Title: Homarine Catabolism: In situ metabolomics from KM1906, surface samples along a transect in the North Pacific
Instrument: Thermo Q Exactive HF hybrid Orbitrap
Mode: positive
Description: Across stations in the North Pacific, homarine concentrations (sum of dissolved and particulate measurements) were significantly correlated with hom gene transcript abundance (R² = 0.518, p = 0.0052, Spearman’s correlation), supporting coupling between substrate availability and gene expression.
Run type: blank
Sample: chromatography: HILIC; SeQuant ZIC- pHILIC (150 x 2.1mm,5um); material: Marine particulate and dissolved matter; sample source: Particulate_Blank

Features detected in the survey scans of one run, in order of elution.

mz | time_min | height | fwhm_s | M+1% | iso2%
222.058 | 12.31 | 3.7e4 | 31 | - | -
181.011 | 12.31 | 3.4e4 | 14 | - | -
98.985 | 12.31 | 3.1e4 | 43 | - | -
243.059 | 12.31 | 2.7e4 | 15 | - | -
129.102 | 12.31 | 2.6e4 | 6 | - | -
102.536 | 12.31 | 2.5e4 | 21 | - | -
208.065 | 12.31 | 2.4e4 | 7 | - | -
61.049 | 12.33 | 3.8e4 | 81 | - | -
142.048 | 12.33 | 3.7e4 | 44 | - | -
267.976 | 12.33 | 2.9e4 | 14 | - | -
99.041 | 12.33 | 2.8e4 | 18 | - | -
115.087 | 12.33 | 2.6e4 | 14 | - | -
115.059 | 12.33 | 2.5e4 | 5 | - | -
192.062 | 12.34 | 2.9e4 | 12 | - | -
201.018 | 12.34 | 2.8e4 | 28 | - | -
138.055 | 12.34 | 2.3e4 | 11 | - | -
112.087 | 12.36 | 2.9e4 | 15 | - | -
329.965 | 12.36 | 2.6e4 | 25 | - | -
66.035 | 12.36 | 2.5e4 | 24 | - | -
164.136 | 12.37 | 3.0e4 | 14 | - | -
311.051 | 12.37 | 2.8e4 | 15 | - | -
318.975 | 12.37 | 2.6e4 | 20 | - | -
234.185 | 12.37 | 2.5e4 | 8 | - | -
370.991 | 12.39 | 3.9e4 | 20 | - | -
77.039 | 12.39 | 3.5e4 | 23 | - | -
123.112 | 12.39 | 2.5e4 | 9 | - | -
123.396 | 12.40 | 2.3e4 | 23 | - | -
120.033 | 12.42 | 3.3e4 | 19 | - | -
101.028 | 12.42 | 3.2e4 | 16 | - | -
171.084 | 12.42 | 2.8e4 | 21 | - | -
126.067 | 12.42 | 2.7e4 | 7 | - | -
74.033 | 12.42 | 2.6e4 | 15 | - | -
128.107 | 12.43 | 2.4e4 | 17 | - | -
434.138 | 12.46 | 5.8e4 | 13 | - | -
374.195 | 12.46 | 3.7e4 | 11 | - | -
236.953 | 12.46 | 2.8e4 | 12 | - | -
376.143 | 12.46 | 2.5e4 | 5 | - | -
417.156 | 12.48 | 4.6e4 | 15 | - | -
239.964 | 12.48 | 3.2e4 | 47 | - | -
229.199 | 12.48 | 3.0e4 | 19 | - | -
160.181 | 12.48 | 2.9e4 | 13 | - | -
109.102 | 12.48 | 2.6e4 | 10 | - | -
523.104 | 12.49 | 4.2e4 | 6 | - | -
355.935 | 12.49 | 2.8e4 | 33 | - | -
492.324 | 12.49 | 2.7e4 | 19 | - | -
86.097 | 12.49 | 2.6e4 | 16 | - | -
337.153 | 12.51 | 5.4e4 | 11 | - | -
395.144 | 12.51 | 5.0e4 | 17 | - | -
417.126 | 12.51 | 4.9e4 | 14 | - | -
415.983 | 12.51 | 3.6e4 | 12 | - | -
141.014 | 12.51 | 3.1e4 | 25 | - | -
137.056 | 12.51 | 3.0e4 | 18 | - | -
101.985 | 12.52 | 7.9e4 | 113 | - | -
499.952 | 12.52 | 2.9e4 | 10 | - | -
159.062 | 12.52 | 2.9e4 | 29 | - | -
112.062 | 12.54 | 8.7e4 | 17 | - | -
145.934 | 12.54 | 3.1e4 | 20 | - | -
234.185 | 12.54 | 2.7e4 | 14 | - | -
536.166 | 12.54 | 2.4e4 | 9 | - | -
223.987 | 12.55 | 7.0e4 | 41 | - | -
120.056 | 12.55 | 3.6e4 | 62 | - | -
377.134 | 12.55 | 3.1e4 | 14 | - | -
564.131 | 12.55 | 2.9e4 | 12 | - | -
273.127 | 12.55 | 2.6e4 | 8 | - | -
198.149 | 12.55 | 2.3e4 | 8 | - | -
416.979 | 12.57 | 3.7e4 | 25 | - | -
139.050 | 12.57 | 2.3e4 | 6 | - | -
368.958 | 12.58 | 2.7e4 | 6 | - | -
172.153 | 12.58 | 2.6e4 | 9 | - | -
151.097 | 12.58 | 2.5e4 | 16 | - | -
252.145 | 12.58 | 2.3e4 | 12 | - | -
163.033 | 12.60 | 8.2e4 | 145 | - | -
438.998 | 12.60 | 4.4e4 | 24 | - | -
260.009 | 12.60 | 4.3e4 | 89 | - | -
240.142 | 12.60 | 3.7e4 | 51 | - | -
265.178 | 12.60 | 3.0e4 | 16 | - | -
106.038 | 12.60 | 2.8e4 | 17 | - | -
110.060 | 12.60 | 2.7e4 | 17 | - | -
107.086 | 12.60 | 2.4e4 | 11 | - | -
159.065 | 12.60 | 2.3e4 | 14 | - | -
199.053 | 12.62 | 2.7e4 | 22 | - | -
354.051 | 12.62 | 2.7e4 | 5 | - | -
420.333 | 12.62 | 2.4e4 | 5 | - | -
178.123 | 12.63 | 4.1e4 | 34 | - | -
157.134 | 12.63 | 4.0e4 | 37 | - | -
183.034 | 12.63 | 3.6e4 | 61 | - | -
247.961 | 12.63 | 3.2e4 | 5 | - | -
63.064 | 12.63 | 3.1e4 | 34 | - | -
179.054 | 12.63 | 3.0e4 | 23 | - | -
302.998 | 12.63 | 2.6e4 | 14 | - | -
503.912 | 12.63 | 2.5e4 | 9 | - | -
241.004 | 12.65 | 2.3e4 | 14 | - | -
397.972 | 12.66 | 4.0e4 | 27 | - | -
98.985 | 12.66 | 2.8e4 | 29 | - | -
101.028 | 12.66 | 2.8e4 | 17 | - | -
230.085 | 12.66 | 2.3e4 | 5 | - | -
227.212 | 12.66 | 2.3e4 | 9 | - | -
215.019 | 12.68 | 3.1e4 | 53 | - | -
525.895 | 12.68 | 2.5e4 | 10 | - | -
192.954 | 12.68 | 2.4e4 | 11 | - | -
116.989 | 12.69 | 3.9e4 | 22 | - | -
85.052 | 12.69 | 2.8e4 | 8 | - | -
496.918 | 12.71 | 4.6e4 | 102 | - | -
227.247 | 12.71 | 4.2e4 | 9 | - | -
125.107 | 12.71 | 2.8e4 | 21 | - | -
156.102 | 12.71 | 2.4e4 | 8 | - | -
123.112 | 12.71 | 2.3e4 | 11 | - | -
230.248 | 12.72 | 2.9e4 | 17 | - | -
112.087 | 12.74 | 2.9e4 | 15 | - | -
376.966 | 12.74 | 2.7e4 | 21 | - | -
201.001 | 12.74 | 2.7e4 | 5 | - | -
73.066 | 12.74 | 2.4e4 | 18 | - | -
154.948 | 12.77 | 5.0e4 | 104 | - | -
126.067 | 12.77 | 3.3e4 | 13 | - | -
81.521 | 12.77 | 3.3e4 | 7 | - | -
171.138 | 12.77 | 2.8e4 | 19 | - | -
647.884 | 12.77 | 2.5e4 | 6 | - | -
195.975 | 12.78 | 7.3e4 | 132 | - | -
181.011 | 12.78 | 3.9e4 | 18 | - | -
153.033 | 12.78 | 3.0e4 | 17 | - | -
419.316 | 12.78 | 2.7e4 | 17 | - | -
142.048 | 12.78 | 2.6e4 | 7 | - | -
370.991 | 12.80 | 4.0e4 | 32 | - | -
160.181 | 12.80 | 2.4e4 | 7 | - | -
115.087 | 12.80 | 2.3e4 | 21 | - | -
648.887 | 12.81 | 2.8e4 | 6 | - | -
415.982 | 12.83 | 3.9e4 | 80 | - | -
102.536 | 12.83 | 3.8e4 | 7 | - | -
96.056 | 12.83 | 2.8e4 | 15 | - | -
123.396 | 12.83 | 2.5e4 | 12 | - | -
83.018 | 12.84 | 5.3e4 | 28 | - | -
352.980 | 12.84 | 4.7e4 | 23 | - | -
99.041 | 12.84 | 3.1e4 | 51 | - | -
67.042 | 12.86 | 3.6e4 | 85 | - | -
141.014 | 12.86 | 2.7e4 | 16 | - | -
183.078 | 12.86 | 2.5e4 | 12 | - | -
248.170 | 12.86 | 2.4e4 | 6 | - | -
542.941 | 12.87 | 5.3e4 | 69 | - | -
523.896 | 12.87 | 3.3e4 | 13 | - | -
310.045 | 12.87 | 2.7e4 | 19 | - | -
113.071 | 12.87 | 2.4e4 | 8 | - | -
101.028 | 12.89 | 3.0e4 | 20 | - | -
101.108 | 12.89 | 2.7e4 | 54 | - | -
104.908 | 12.90 | 4.5e4 | 37 | - | -
125.091 | 12.90 | 3.5e4 | 24 | - | -
183.036 | 12.90 | 3.2e4 | 15 | - | -
350.017 | 12.90 | 3.1e4 | 6 | - | -
159.065 | 12.90 | 2.8e4 | 6 | - | -
304.993 | 12.90 | 2.8e4 | 10 | - | -
83.039 | 12.90 | 2.8e4 | 22 | - | -
134.999 | 12.90 | 2.7e4 | 15 | - | -
284.197 | 12.90 | 2.3e4 | 4 | - | -
81.045 | 12.92 | 9.0e4 | 180 | - | -
439.996 | 12.93 | 5.1e4 | 14 | - | -
229.199 | 12.93 | 2.8e4 | 11 | - | -
152.036 | 12.93 | 2.5e4 | 7 | - | -
271.275 | 12.95 | 4.0e4 | 50 | - | -
145.934 | 12.95 | 3.6e4 | 44 | - | -
99.988 | 12.95 | 2.9e4 | 44 | - | -
254.999 | 12.95 | 2.8e4 | 23 | - | -
110.072 | 12.95 | 2.8e4 | 8 | - | -
101.060 | 12.95 | 2.7e4 | 13 | - | -
60.067 | 12.96 | 3.2e4 | 27 | - | -
106.038 | 12.96 | 3.0e4 | 24 | - | -
647.884 | 12.96 | 2.4e4 | 8 | - | -
238.988 | 12.98 | 7.0e4 | 51 | - | -
186.185 | 12.98 | 2.7e4 | 9 | - | -
178.123 | 12.98 | 2.7e4 | 15 | - | -
336.123 | 12.99 | 4.7e4 | 45 | - | -
234.185 | 12.99 | 2.8e4 | 16 | - | -
137.056 | 12.99 | 2.5e4 | 14 | - | -
328.978 | 13.01 | 5.7e4 | 46 | - | -
201.018 | 13.01 | 3.0e4 | 10 | - | -
184.075 | 13.01 | 2.8e4 | 9 | - | -
199.181 | 13.02 | 4.2e4 | 36 | - | -
109.102 | 13.02 | 3.8e4 | 53 | - | -
272.143 | 13.02 | 2.5e4 | 6 | - | -
222.058 | 13.04 | 4.1e4 | 71 | - | -
101.028 | 13.04 | 3.5e4 | 6 | - | -
212.938 | 13.04 | 3.0e4 | 12 | - | -
209.154 | 13.04 | 2.4e4 | 8 | - | -
101.108 | 13.04 | 2.3e4 | 5 | - | -
80.980 | 13.05 | 3.2e4 | 50 | - | -
188.128 | 13.05 | 2.7e4 | 8 | - | -
130.933 | 13.07 | 6.5e4 | 71 | - | -
230.248 | 13.07 | 3.1e4 | 12 | - | -
95.050 | 13.10 | 1.0e5 | 18 | - | -
63.064 | 13.10 | 4.0e4 | 7 | - | -
544.939 | 13.10 | 3.0e4 | 9 | - | -
502.916 | 13.10 | 2.8e4 | 14 | - | -
213.973 | 13.10 | 2.7e4 | 19 | - | -
124.004 | 13.11 | 8.6e4 | 51 | - | -
500.950 | 13.11 | 4.5e4 | 91 | - | -
180.073 | 13.11 | 2.8e4 | 13 | - | -
116.989 | 13.13 | 4.9e4 | 17 | - | -
267.977 | 13.13 | 3.5e4 | 54 | - | -
179.054 | 13.13 | 3.3e4 | 13 | - | -
240.142 | 13.13 | 2.3e4 | 13 | - | -
132.077 | 13.14 | 2.3e4 | 11 | - | -
398.968 | 13.16 | 2.5e4 | 22 | - | -
